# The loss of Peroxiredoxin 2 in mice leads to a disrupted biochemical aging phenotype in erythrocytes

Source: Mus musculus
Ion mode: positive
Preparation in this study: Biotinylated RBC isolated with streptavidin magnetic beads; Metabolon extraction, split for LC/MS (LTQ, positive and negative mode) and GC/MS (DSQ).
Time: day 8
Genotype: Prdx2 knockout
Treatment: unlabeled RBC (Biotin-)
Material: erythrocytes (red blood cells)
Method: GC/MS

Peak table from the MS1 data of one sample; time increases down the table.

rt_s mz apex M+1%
583 68.2 1.5e5 -
583 59.1 1.4e5 -
583 84.0 1.4e5 -
583 187.1 1.4e5 -
583 171.2 1.4e5 -
583 185.2 1.2e5 -
583 105.0 1.2e5 6
583 86.1 9.2e4 -
583 66.2 9.2e4 -
583 89.2 9.0e4 -
583 82.3 8.2e4 -
583 251.1 7.7e4 -
583 111.2 7.5e4 -
584 267.2 8.2e4 -
584 144.5 7.9e4 -
584 112.3 7.5e4 -
584 53.1 7.4e4 -
584 115.1 8.7e4 -
584 93.1 7.3e4 -
585 146.7 3.1e5 -
585 211.1 2.1e5 -
585 370.1 1.7e5 -
585 387.3 1.2e5 -
585 445.5 1.2e5 -
585 129.4 1.1e5 -
585 315.2 2.6e5 30
585 103.1 2.5e5 -
585 133.1 2.3e5 -
585 298.2 1.9e5 -
585 285.2 1.5e5 -
585 297.1 1.3e5 -
585 373.1 1.3e5 11
585 356.2 1.3e5 -
585 256.0 1.2e5 -
585 328.1 1.2e5 -
585 218.3 1.2e5 -
585 241.2 1.2e5 -
585 313.7 1.0e5 -
585 354.7 7.7e4 -
585 389.2 7.4e4 -
585 225.1 7.2e4 -
585 101.1 1.9e5 -
585 341.1 1.3e5 -
585 313.1 7.8e4 -
585 283.2 7.0e4 -
586 191.1 8.3e4 -
588 217.1 7.1e4 -
589 341.0 8.0e4 -
589 221.2 8.0e4 -
589 146.1 7.8e4 -
589 220.8 7.0e4 -
590 281.2 1.1e5 -
590 331.1 3.0e5 30
590 209.1 1.1e5 -
590 252.0 9.6e4 -
590 119.1 7.9e4 -
590 269.1 1.2e5 23
590 146.6 2.0e5 -
590 252.6 1.5e5 -
590 195.1 9.3e4 -
591 128.1 2.0e5 -
591 154.2 1.7e5 -
591 86.1 1.5e5 -
591 133.1 1.2e5 -
591 244.3 8.8e4 -
591 229.2 7.2e4 -
591 113.2 7.0e4 -
591 75.0 4.0e5 -
591 245.2 2.8e5 20
591 74.1 2.8e5 -
591 149.1 1.7e5 -
591 131.1 1.4e5 -
591 126.1 1.2e5 -
591 203.2 1.1e5 -
591 347.2 1.1e5 -
591 129.0 9.5e4 -
591 273.4 8.9e4 -
591 56.1 8.7e4 -
591 145.3 8.3e4 -
591 114.1 7.8e4 -
591 139.2 7.2e4 -
591 148.1 1.1e5 -
591 205.2 8.1e4 -
591 59.1 7.9e4 -
591 142.1 7.4e4 -
592 299.4 1.0e5 -
594 188.3 1.2e5 -
594 299.3 1.9e5 28
594 298.8 1.2e5 -
594 172.1 1.1e5 -
594 133.1 7.9e4 -
594 174.1 1.0e5 19
595 209.1 1.4e5 -
596 146.6 1.7e5 -
596 191.1 7.9e4 -
598 74.6 7.9e4 -
598 206.7 2.0e5 -
599 295.3 1.1e5 31
599 221.2 7.0e4 -
599 86.1 1.2e5 -
599 237.2 1.2e5 -
599 96.1 8.7e4 -
599 206.2 7.4e4 -
599 312.2 9.6e4 29
599 193.1 7.8e4 -
600 147.6 1.0e5 -
601 281.1 1.7e5 -
602 357.2 2.0e5 19
602 315.2 1.6e5 -
602 69.9 9.6e4 -
602 204.2 7.8e4 -
602 299.2 4.0e5 -
602 101.1 3.9e5 -
602 133.1 3.6e5 -
602 302.2 3.4e5 -
602 211.2 3.2e5 -
602 132.1 3.1e5 -
602 131.0 3.0e5 -
602 210.2 2.6e5 -
602 117.0 2.5e5 -
602 58.1 2.3e5 -
602 191.2 2.3e5 20
602 127.1 2.2e5 -
602 328.2 2.1e5 26
602 89.1 2.0e5 -
602 86.1 1.9e5 -
602 99.0 1.9e5 -
602 208.2 1.6e5 -
602 57.1 1.6e5 -
602 102.1 1.6e5 -
602 160.1 1.6e5 -
602 77.1 1.6e5 -
602 212.1 1.5e5 -
602 238.2 1.4e5 -
602 203.3 1.4e5 -
602 126.0 1.3e5 -
602 213.9 1.3e5 -
602 222.2 1.3e5 -
602 303.2 1.3e5 -
602 174.2 1.3e5 -
602 209.1 1.2e5 -
602 116.2 1.2e5 -
602 196.1 1.2e5 -
602 93.0 1.2e5 -
602 163.0 1.1e5 -
602 70.3 1.1e5 -
602 223.1 1.1e5 -
602 176.1 1.0e5 -
602 115.1 1.0e5 -
602 61.2 9.3e4 -
602 330.2 9.1e4 -
602 175.0 9.1e4 -
602 63.0 8.8e4 -
602 127.9 8.6e4 -
602 134.2 7.3e4 -
602 56.1 7.2e4 -
602 91.1 2.5e5 11
602 117.3 2.4e5 -
602 88.8 1.9e5 -
602 124.4 1.6e5 -
602 119.1 1.2e5 -
602 595.5 1.1e5 -
602 60.2 9.3e4 -
602 55.1 9.2e4 -
602 164.1 8.9e4 -
602 90.0 8.4e4 -
602 69.0 8.2e4 -
602 65.0 8.0e4 -
602 98.3 7.8e4 -
602 169.1 7.5e4 -
603 71.1 1.7e5 -
603 145.1 1.1e5 -
603 193.1 7.0e4 -
604 206.2 1.1e5 -
604 74.4 9.4e4 -
604 265.1 2.3e5 -
604 217.4 1.1e5 -
604 205.3 7.8e4 -
605 149.2 7.5e4 -
605 96.1 8.0e4 -
607 257.2 3.5e5 -
607 361.2 1.7e5 24
607 241.2 1.5e5 -
607 229.2 1.3e5 -
607 77.0 9.6e4 -
607 241.9 8.4e4 -
607 273.1 4.0e5 19
607 133.1 1.3e5 -
607 72.2 3.3e5 -
607 140.5 1.6e5 -
607 218.1 1.1e5 -
607 132.8 1.0e5 -
607 199.6 7.9e4 -
607 217.2 7.6e4 -
608 141.3 2.2e5 -
608 216.3 1.5e5 -
608 200.2 1.4e5 20
608 146.1 1.4e5 -
608 173.2 1.4e5 -
608 214.3 1.3e5 -
608 128.1 1.3e5 -
608 258.2 1.3e5 -
608 86.1 1.2e5 -
608 130.1 1.2e5 -
608 59.2 1.1e5 -
608 204.3 1.1e5 -
608 131.1 9.1e4 -
608 172.2 7.5e4 -
610 256.1 2.2e5 -
610 140.1 9.3e4 -
610 149.2 8.7e4 -
610 157.2 3.8e5 16
610 142.1 2.2e5 13
610 141.1 1.2e5 -
610 156.4 1.1e5 -
610 70.1 1.1e5 -
610 218.0 8.7e4 -
610 100.2 8.1e4 -
610 257.3 8.0e4 -
610 99.8 8.0e4 -
611 69.0 9.0e4 -
611 148.2 1.0e5 -
612 281.2 7.6e4 -
612 72.0 7.5e4 -
613 75.3 9.3e4 -
614 96.0 7.3e4 -
616 191.1 9.1e4 -
618 281.2 9.2e4 -
618 86.2 9.9e4 -
618 205.9 7.1e4 -
619 221.3 8.3e4 -
620 216.8 1.2e5 -
620 69.1 9.0e4 -
620 75.1 2.6e5 -
620 285.4 1.1e5 8
620 132.1 7.6e4 -
620 129.3 7.4e4 -
620 117.0 1.4e5 -
620 128.9 1.2e5 -
621 74.2 8.5e4 -
622 206.4 7.7e4 -
624 96.0 9.3e4 -
625 405.2 1.3e5 -
625 156.2 9.1e4 -
625 327.1 1.5e5 22
625 146.1 8.4e4 -
625 193.2 8.0e4 -
625 209.1 7.9e4 -
626 281.2 1.1e5 -
626 206.5 1.1e5 -
627 149.1 1.1e5 -
627 264.2 1.9e5 10
627 174.2 1.2e5 -
628 86.1 1.2e5 -
630 96.1 8.0e4 -
631 518.4 1.1e5 54
631 174.2 8.1e4 -
631 188.2 2.4e5 -
631 148.1 8.2e4 -
631 189.2 8.0e4 -
631 72.2 1.2e5 -
631 428.3 9.1e4 29
631 100.2 7.3e4 -
633 206.3 8.4e4 -
633 146.6 9.9e4 -
634 208.1 1.3e5 -
634 191.1 8.4e4 -
634 209.1 8.0e4 -
634 72.3 7.4e4 -
635 306.3 1.1e5 -
635 75.1 1.6e5 -
636 90.1 1.8e5 -
636 104.2 1.7e5 -
636 71.1 1.6e5 -
636 77.1 1.5e5 -
636 78.1 1.2e5 -
636 206.3 8.7e4 -
637 57.1 3.0e5 -
637 133.2 2.7e5 -
637 105.1 2.6e5 -
637 79.1 1.6e5 -
637 69.1 1.4e5 -
637 65.1 1.4e5 -
637 56.1 1.3e5 -
637 134.2 9.6e4 -
637 70.1 9.3e4 -
637 106.2 9.1e4 -
637 53.2 7.9e4 -
637 132.9 1.5e5 -
637 55.1 1.4e5 -
638 209.1 9.7e4 -
641 133.1 8.0e4 -
643 206.7 1.2e5 -
644 281.2 9.8e4 -
644 315.6 2.9e5 -
644 227.9 2.7e5 -
644 145.2 1.2e5 -
644 85.6 1.2e5 -
644 55.0 1.1e5 -
644 71.2 1.1e5 -
644 185.4 1.0e5 -
644 126.2 1.0e5 -
644 70.3 9.7e4 -
644 391.3 9.5e4 -
644 146.2 4.0e5 -
644 129.2 3.9e5 -
644 115.1 3.9e5 -
644 229.2 3.7e5 -
644 131.1 3.6e5 -
644 133.1 3.5e5 -
644 155.1 3.2e5 -
644 315.9 3.0e5 -
644 191.1 2.9e5 -
644 140.2 2.7e5 -
644 201.3 2.6e5 -
644 102.1 2.6e5 -
644 186.2 2.5e5 -
644 202.2 2.4e5 -
644 116.0 2.3e5 -
644 142.2 2.1e5 -
644 117.0 1.9e5 -
644 112.2 1.8e5 -
644 160.2 1.8e5 -
644 216.2 1.7e5 -
644 170.1 1.7e5 -
644 434.2 1.7e5 -
644 329.3 1.6e5 -
644 219.1 1.5e5 -
644 126.0 1.5e5 -
644 101.1 1.4e5 -
644 84.1 1.3e5 -
644 68.9 1.3e5 -
644 103.1 1.2e5 -
644 213.2 1.2e5 -
644 217.1 1.2e5 -
644 77.0 1.2e5 -
644 330.3 1.1e5 -
644 57.1 1.1e5 -
644 70.0 1.1e5 -
644 113.1 1.1e5 -
644 273.3 1.0e5 -
644 244.1 1.0e5 -
644 87.1 9.8e4 -
644 188.1 9.1e4 -
644 133.9 8.7e4 -
644 58.0 8.2e4 -
644 82.0 8.1e4 -
644 135.1 8.1e4 -
644 144.4 8.0e4 -
644 255.3 8.0e4 -
644 68.1 8.0e4 -
644 166.2 7.9e4 -
644 419.2 7.6e4 31
644 142.9 7.4e4 -
644 187.2 7.4e4 -
644 94.9 7.1e4 -
644 392.3 7.0e4 -
645 172.1 3.6e5 -
645 132.1 2.2e5 -
645 85.1 1.5e5 -
645 71.0 1.3e5 -
645 212.2 1.3e5 -
645 272.2 1.0e5 -
645 55.2 8.4e4 -
645 119.1 8.3e4 -
645 56.1 7.7e4 -
645 141.1 7.0e4 -
646 281.1 9.6e4 -
646 209.2 9.5e4 -
647 206.6 1.2e5 -
647 72.0 8.5e4 -
648 117.1 1.2e5 -
648 55.0 7.2e4 -
648 75.0 2.0e5 -
649 206.2 8.5e4 -
649 281.2 9.0e4 -
650 218.2 2.5e5 25
651 70.1 7.0e4 -
651 56.1 7.3e4 -
653 146.5 7.6e4 -
653 206.3 7.4e4 -
654 191.0 1.0e5 -
654 74.2 7.2e4 -
654 208.1 1.4e5 -
658 77.2 1.1e5 -
658 149.2 1.1e5 -
658 333.1 8.4e4 -
658 148.1 7.4e4 -
658 96.2 7.4e4 -
659 86.1 9.4e4 -
660 204.2 9.8e4 -
661 191.1 7.1e4 -
661 72.2 8.2e4 -
662 93.2 7.5e4 -
663 86.1 1.4e5 -
663 191.1 7.9e4 -
663 209.1 7.4e4 -
664 132.8 8.9e4 -
664 74.1 8.5e4 -
665 72.4 1.0e5 -
